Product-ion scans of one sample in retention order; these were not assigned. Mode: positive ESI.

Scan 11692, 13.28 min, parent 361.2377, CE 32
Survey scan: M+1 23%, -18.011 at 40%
# dominant, >40%
301.2162 343.2279 361.2426
# intermediate, 10-40%
203.1451 245.1538 325.2151

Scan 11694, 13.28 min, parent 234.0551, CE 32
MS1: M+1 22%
# dominant, >40%
145.0504 174.0526 202.0475
# intermediate, 10-40%
55.9350 84.9604 90.9481 132.9589 156.0428 173.0509 220.0284

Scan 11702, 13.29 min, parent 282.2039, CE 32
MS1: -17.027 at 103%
# dominant, >40%
250.1781
# minor, <10%
84.9598 218.0547 254.0821

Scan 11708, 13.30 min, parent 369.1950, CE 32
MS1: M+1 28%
# dominant, >40%
369.1949
# minor, <10%
221.0850 223.0640 229.0740 239.0952 241.0731 257.1060 259.0862 333.1763 351.1866

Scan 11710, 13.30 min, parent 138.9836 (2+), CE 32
# dominant, >40%
51.6125 152.4871 172.6131 179.4364

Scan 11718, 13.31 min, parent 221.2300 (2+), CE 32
# dominant, >40%
163.0062 175.0058 203.1803
# intermediate, 10-40%
84.9596 95.0856 99.0802 121.1014 129.1395 144.9957 161.0164

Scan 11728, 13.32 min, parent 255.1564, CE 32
# dominant, >40%
84.9598 213.0106 222.9950 241.0050
# intermediate, 10-40%
139.0730 164.9892 195.0009 208.9782 226.9833 240.9393

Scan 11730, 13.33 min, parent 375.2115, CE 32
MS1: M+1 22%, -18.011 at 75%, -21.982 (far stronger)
# dominant, >40%
375.2150
# minor, <10%
73.8902 261.1139 355.2070 357.2097

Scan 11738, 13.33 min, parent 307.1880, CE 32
# dominant, >40%
73.0650 80.9479 307.1918
# intermediate, 10-40%
84.9596 202.8746 204.8763 206.8870 220.8820 222.8837 275.1608

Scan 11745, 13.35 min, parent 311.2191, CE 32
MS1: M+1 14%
# dominant, >40%
311.2195
# minor, <10%
279.2126

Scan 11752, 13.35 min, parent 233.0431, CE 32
# dominant, >40%
173.0486 201.0448
# intermediate, 10-40%
84.9597 99.0804 100.9913 155.0381 189.0164 191.0589 205.0105 219.0285

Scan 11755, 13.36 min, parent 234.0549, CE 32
# dominant, >40%
145.0494 174.0502 202.0475
# intermediate, 10-40%
72.9372 84.9595 90.9478 102.9475 156.0405 173.0472 192.0630

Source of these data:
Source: Homo sapiens
Mass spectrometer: Thermo Q Exactive HF-X Orbitrap
Sample: clinical group: low semen quality; birth outcome: Live birth; material: seminal plasma; seminal quality: LSQ; chromatography: Reversed phase; Acquity UPLC HSS T3 C18 (100 x 2.1mm, 1.8um)
Title: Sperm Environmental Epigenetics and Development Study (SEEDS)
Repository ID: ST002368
